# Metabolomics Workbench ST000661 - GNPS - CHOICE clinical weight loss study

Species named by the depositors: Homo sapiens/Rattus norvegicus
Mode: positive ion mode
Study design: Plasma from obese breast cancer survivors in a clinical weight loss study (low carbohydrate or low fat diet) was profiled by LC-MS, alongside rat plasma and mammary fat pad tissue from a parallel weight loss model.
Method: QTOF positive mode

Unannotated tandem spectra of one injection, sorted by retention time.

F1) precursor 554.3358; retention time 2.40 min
strong (>30%): 554.3354
medium (5-30%): 104.1078 203.0132 506.2904 355.0682
weak (<5%): 206.0551 412.1999 377.0878 146.9910 451.2674 184.0735 371.0978 371.1141

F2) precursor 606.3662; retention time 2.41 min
strong (>30%): 606.3637
medium (5-30%): 546.3606 184.0712 104.1072 487.2779 217.0184 506.3578
weak (<5%): 524.3613 376.3157 221.0043 364.2579 218.0282 604.4260 490.3167 412.2901 411.0537 588.3475 218.0354 490.2964 412.0739 392.2845 125.0059

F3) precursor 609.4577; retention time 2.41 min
strong (>30%): 609.4634
medium (5-30%): 86.0981 415.2102 538.3860 184.0727 459.2189
weak (<5%): 591.3177 104.1072 468.3723 293.0309

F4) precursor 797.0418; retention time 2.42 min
strong (>30%): 797.0399
medium (5-30%): 524.3756 546.3514 506.3500
weak (<5%): 104.1062 184.0712 506.3650 487.2928 535.3557 785.4265 386.0802 546.3816 506.3878 547.3524 544.6272 285.9998

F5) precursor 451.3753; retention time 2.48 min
strong (>30%): 451.3730 59.0642 251.0486
medium (5-30%): 165.0905 321.2542 391.3298 307.2224 265.1791 421.2461 151.0750 59.0743 369.2172 279.1838 261.1819 195.0340 321.2116 279.2062 215.1428 177.0932
weak (<5%): 415.1768 163.0730 309.2097

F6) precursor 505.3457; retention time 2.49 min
strong (>30%): 462.2691
medium (5-30%): 444.2566 342.3089 461.2648
weak (<5%): 181.0488 443.2495 195.0031 382.3023

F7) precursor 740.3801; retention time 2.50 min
strong (>30%): 546.3527
medium (5-30%): 740.3741 487.2811
weak (<5%): 456.0975 490.3232

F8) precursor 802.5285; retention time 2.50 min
strong (>30%): 802.5270 520.2708 459.2178 741.4766
medium (5-30%): 477.2302
weak (<5%): 464.2457

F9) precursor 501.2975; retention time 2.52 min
strong (>30%): 501.2999 459.2205 341.3065
medium (5-30%): 321.2159 442.9788 290.9346 310.3097 477.2249 346.9632 192.9584 486.9044 477.2430 62.0633

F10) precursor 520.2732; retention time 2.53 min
strong (>30%): 520.2739 459.2165 503.2334 377.0937
medium (5-30%): 321.0315 433.1519 479.2048 479.1892
weak (<5%): 192.9555 297.8867 136.9333 195.0372 477.2347 459.1938 403.1915 147.0200 489.7457 161.9651 497.2036 468.2321 464.2360 245.1619

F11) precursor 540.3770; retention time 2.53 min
strong (>30%): 540.3841 482.3229 480.2000 523.4208
medium (5-30%): 372.2340 59.0644 504.2948 499.2596 341.3061 133.0868 464.3280 461.2319 59.0780
weak (<5%): 464.3712 177.1139 523.4448 523.1076 341.3265 89.0644

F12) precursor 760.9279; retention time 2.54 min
strong (>30%): 760.9357
medium (5-30%): 730.4032 184.0744 638.3773 184.0639

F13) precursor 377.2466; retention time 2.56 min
strong (>30%): 377.2454 336.1870
medium (5-30%): 334.1706 256.9598 354.1943
weak (<5%): 293.2628 98.9763 163.0822 295.1955 59.0634 274.9755

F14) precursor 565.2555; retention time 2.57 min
strong (>30%): 565.2562 371.2272 371.0549
medium (5-30%): 195.0362 329.0095 232.9824
weak (<5%): 310.9965 371.0807 268.9566 116.9702 563.4604 250.9967 353.0475 524.2386 505.1690

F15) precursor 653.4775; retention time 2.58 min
strong (>30%): 371.2277 581.2477 637.3041 653.4808
medium (5-30%): 525.1819 337.0280 393.0900 477.3567 469.1220 184.0733 618.3875
weak (<5%): 459.2346 636.2932 468.3590 597.2495 147.1142 389.2370 635.3349 635.4222

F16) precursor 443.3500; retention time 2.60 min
strong (>30%): 443.3540
medium (5-30%): 165.0910 425.3454 137.1346 287.2682
weak (<5%): 323.2183 321.2179 139.0771 69.0702 263.2767 257.0020 177.0906 147.1138

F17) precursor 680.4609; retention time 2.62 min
strong (>30%): 639.3112 638.3129 659.2884 495.4036 184.0746 582.2491 583.2502
medium (5-30%): 486.3640 526.1932 581.2400 662.3979 485.3604
weak (<5%): 662.4158 622.3142 638.4324 637.3127 395.0974 562.3177 620.1929 338.0311 486.1181 341.3055

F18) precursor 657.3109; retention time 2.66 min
strong (>30%): 640.3162 584.2524
medium (5-30%): 637.3052 638.3103 583.2515 581.2437 616.1835 582.2495 528.1902
weak (<5%): 527.1864 639.3095 525.1828 655.3312 526.1878

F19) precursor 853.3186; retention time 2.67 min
strong (>30%): 853.3165 659.2896 217.0177
weak (<5%): 637.2982 850.6158 581.2435 654.3352

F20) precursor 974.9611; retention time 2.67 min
strong (>30%): 637.3055 659.2881 974.9597
medium (5-30%): 581.2471 654.3308 638.3034
weak (<5%): 639.3126 966.4431

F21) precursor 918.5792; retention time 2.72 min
strong (>30%): 637.3058 918.5780
medium (5-30%): 581.2445
weak (<5%): 525.1819 282.2796

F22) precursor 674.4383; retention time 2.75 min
strong (>30%): 674.4405
medium (5-30%): 616.1780 614.1879 184.0741
weak (<5%): 557.1624 525.1802 195.0377 632.1906 639.4478 614.3919 533.4228 555.1772 638.1558 533.4118 631.1609 491.3368 638.2442 616.2188 672.2375 633.1824 615.1656 615.3361

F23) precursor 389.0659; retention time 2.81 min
strong (>30%): 195.0359 116.9684
medium (5-30%): 371.0536
weak (<5%): 134.9784 389.0628 152.9886

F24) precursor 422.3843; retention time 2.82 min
strong (>30%): 319.2835 405.3535
medium (5-30%): 422.3887 151.0966 321.2088 89.0621 195.0358 133.0864 116.9700
weak (<5%): 339.2231 85.1000 345.3129 57.0778 71.0869 405.4185 381.2299

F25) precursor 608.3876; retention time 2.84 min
strong (>30%): 608.3913
medium (5-30%): 467.3736 184.0737 341.3058 590.3748
weak (<5%): 548.3394 567.2809 504.2701 445.2474 449.3593 467.3987 488.3116 547.2531 548.2590 461.2463 526.2565 510.2857 578.2656 504.2958 414.2180 565.3552 453.8535

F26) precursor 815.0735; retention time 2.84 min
strong (>30%): 603.0286 621.0425 797.0598 427.0122
medium (5-30%): 815.0720 797.0966 324.8923 411.0575
weak (<5%): 324.9171

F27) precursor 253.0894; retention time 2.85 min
strong (>30%): 195.0363 116.9687 59.0639
medium (5-30%): 253.0894 134.9788
weak (<5%): 152.9893 114.9522 88.9378

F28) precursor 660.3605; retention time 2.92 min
strong (>30%): 660.3633 195.0351 466.3211 466.3384
medium (5-30%): 600.2940 619.1794 556.1985 116.9670 152.9897
weak (<5%): 116.9804 423.2867

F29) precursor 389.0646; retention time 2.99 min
strong (>30%): 195.0364 116.9688
medium (5-30%): 371.0546
weak (<5%): 389.0653 134.9788 152.9894

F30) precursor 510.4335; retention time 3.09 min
strong (>30%): 184.0730 433.3335 510.4352 492.3755 474.3630 153.0574 493.4120 450.3538
medium (5-30%): 104.1085 492.3517 283.1810 388.3688 293.2833 493.3448 417.3292 405.3962 275.3011 133.0873 177.1127 469.2348 111.1171 430.3668

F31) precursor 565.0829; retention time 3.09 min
strong (>30%): 371.0550
medium (5-30%): 195.0358 329.0082 565.0855 310.9969
weak (<5%): 116.9685 353.0457 268.9514

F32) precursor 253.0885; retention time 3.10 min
strong (>30%): 195.0365 116.9688 59.0640
medium (5-30%): 253.0886 134.9797
weak (<5%): 114.9525 152.9899 88.9382

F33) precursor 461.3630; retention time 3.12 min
strong (>30%): 443.3524
medium (5-30%): 195.0375 167.0733 165.0905 425.3491 217.1250 338.1988 415.3895 164.0699 443.2822 419.3499 415.3701 426.3346 205.1276 139.0743 397.3510 203.1324 151.0792 177.0761
weak (<5%): 267.1309 207.1722 203.1099

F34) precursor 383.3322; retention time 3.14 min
strong (>30%): 323.2268 383.3302 309.2112
medium (5-30%): 341.2387 324.2214
weak (<5%): 327.2242 81.0729 161.1324

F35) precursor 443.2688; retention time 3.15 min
strong (>30%): 309.2107 443.2688
medium (5-30%): 383.2540 327.2215 323.2243
weak (<5%): 165.0938 112.9946 308.2437

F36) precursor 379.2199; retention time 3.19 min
strong (>30%): 149.0232 338.2071
medium (5-30%): 249.0740 113.1313 361.2999 101.0580 261.1476 361.3549 195.0384 180.0672 264.1625 71.0892 143.1507
weak (<5%): 249.0805 101.0654 250.0856

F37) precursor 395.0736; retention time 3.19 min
strong (>30%): 201.0441 395.0724
medium (5-30%): 140.9862 219.0550
weak (<5%): 98.9422 158.9959 293.0013

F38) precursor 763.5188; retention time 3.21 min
strong (>30%): 763.5153
medium (5-30%): 727.5402 653.5023 309.2098 635.4929 383.2469 401.2564 419.2242
weak (<5%): 327.2207 705.4701 761.0950 475.2915 722.4590 427.0086 579.4694 704.4418 400.0017 690.4689 725.2581 475.3120 727.4841 722.4213

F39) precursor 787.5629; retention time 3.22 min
strong (>30%): 787.5616 443.2681 727.5408
medium (5-30%): 309.2099 653.5068 383.2484 635.4922
weak (<5%): 401.2567 327.2240

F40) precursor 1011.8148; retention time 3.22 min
strong (>30%): 1011.8138 667.5202
medium (5-30%): 727.5417
weak (<5%): 309.2099 635.4924 653.5029 383.2505 401.2583

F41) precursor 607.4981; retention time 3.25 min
strong (>30%): 323.2263 607.4958
medium (5-30%): 413.2624 341.2346 547.2580 547.3438
weak (<5%): 217.0188 263.0918 359.2751 487.1615 431.4115

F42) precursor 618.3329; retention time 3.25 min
strong (>30%): 618.3311
medium (5-30%): 517.2551
weak (<5%): 559.1655 232.9856 616.3295 535.2355 424.1774

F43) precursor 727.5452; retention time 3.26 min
strong (>30%): 667.5152
medium (5-30%): 309.2102 443.2686 607.4976 323.2252 727.5370 441.9859 383.2538 442.9932
weak (<5%): 709.4112 665.3887 625.5063 341.2435 668.3984 329.2418 323.2437 367.2728

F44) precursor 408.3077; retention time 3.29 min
strong (>30%): 250.1776 221.1752 408.3076 307.2493 362.2987
medium (5-30%): 266.1717 195.0349 325.2597 81.0214 326.2305 178.1214 367.2851 206.1497 214.1563 220.1671 192.1351 94.0274 221.1990 119.0857 150.0890 164.1014 367.3177

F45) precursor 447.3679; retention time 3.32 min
strong (>30%): 195.0375 429.3699 253.0883 406.2291 389.0688 429.3394
medium (5-30%): 165.0871 371.0705 167.0766 411.1947 59.0678 116.9668 166.0962 429.0888 431.0957 405.2272 207.0384 165.0723 371.0528 57.0742 429.2277 343.0195

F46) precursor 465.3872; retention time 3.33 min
strong (>30%): 465.3863 447.3738 323.2272 405.2260
medium (5-30%): 429.3690 405.3553 419.3773 401.3680 178.0971 179.0983 195.0358 177.0952 385.3418 139.0762 404.3588 349.2643
weak (<5%): 411.3510 429.3550 81.0715 405.1009 405.3738 364.2125

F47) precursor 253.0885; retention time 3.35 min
strong (>30%): 195.0362 116.9687 59.0642
medium (5-30%): 253.0897 134.9790
weak (<5%): 114.9533 152.9892

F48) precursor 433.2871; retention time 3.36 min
strong (>30%): 433.2834
medium (5-30%): 151.0779 195.0341 216.1368 217.0275 238.9982 418.2608 415.3516 116.9713 377.2360 375.2027 377.2169 231.1461
weak (<5%): 349.1941 205.1248 191.1065 375.2210 192.1049 237.0815 389.2213 231.1573 203.1185

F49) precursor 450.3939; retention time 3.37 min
strong (>30%): 349.2421
medium (5-30%): 450.3951 433.3622 367.2484 151.0760 409.2659 191.1080
weak (<5%): 409.2986 113.0643 205.1186 184.1029 184.0953 415.3619 195.0343 390.2614

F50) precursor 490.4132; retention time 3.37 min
strong (>30%): 432.3617
medium (5-30%): 490.4109
weak (<5%): 59.0627 195.0402 414.3362

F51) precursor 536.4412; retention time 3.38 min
strong (>30%): 478.3899 536.4461 460.3801
medium (5-30%): 140.0695 281.0482 59.0641 460.4076 442.3631 441.1365 415.0414
weak (<5%): 459.3323 195.0367 182.1073 176.0696 442.3802

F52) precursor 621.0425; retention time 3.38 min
strong (>30%): 427.0108 621.0440 603.0328
medium (5-30%): 324.9064 232.9870 445.0217 146.8714
weak (<5%): 195.0333

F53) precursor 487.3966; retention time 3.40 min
strong (>30%): 487.3937
medium (5-30%): 469.3844 427.0138 451.3781 324.9045
weak (<5%): 232.9768 146.8726 451.3548 485.8575 293.2127 195.0373 425.3939 232.9950 148.8919 143.0735 446.2224 441.3934 427.3440

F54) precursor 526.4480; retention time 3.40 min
strong (>30%): 526.4420 463.3795
medium (5-30%): 491.3734 508.2662 181.1199 445.3691 509.3410 485.3676 177.0924 466.1938 387.3193 337.2719 269.1008 229.1444
weak (<5%): 431.3175 508.2373 125.0610

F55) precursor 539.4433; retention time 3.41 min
strong (>30%): 539.4421 59.0639
medium (5-30%): 195.0458 479.2017
weak (<5%): 336.3000

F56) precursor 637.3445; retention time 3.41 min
strong (>30%): 637.3423
medium (5-30%): 581.2822 353.1887
weak (<5%): 525.2182 165.0300 619.0141 297.1262 525.1768 241.0643 442.9895 195.0397 173.0414

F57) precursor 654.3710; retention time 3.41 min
strong (>30%): 637.3405
medium (5-30%): 654.3688 581.2786 353.1886
weak (<5%): 525.2166

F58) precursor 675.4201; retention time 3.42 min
strong (>30%): 195.0359
medium (5-30%): 617.1819 675.4118 116.9674 615.2002 615.1708 616.1813
weak (<5%): 134.9764 534.4457 217.0146

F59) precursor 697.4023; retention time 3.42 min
strong (>30%): 503.3721 697.3987 217.0174
medium (5-30%): 637.3307 637.3627
weak (<5%): 485.3672 639.4216 581.2609 638.3573 591.2802

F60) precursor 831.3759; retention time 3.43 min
strong (>30%): 831.3698 195.0363
medium (5-30%): 637.3390 619.0171 813.0338 581.2914 618.0121
weak (<5%): 441.9937 637.3803 637.0339 795.2903 637.1532 116.9683 442.9944 637.0695 441.9700
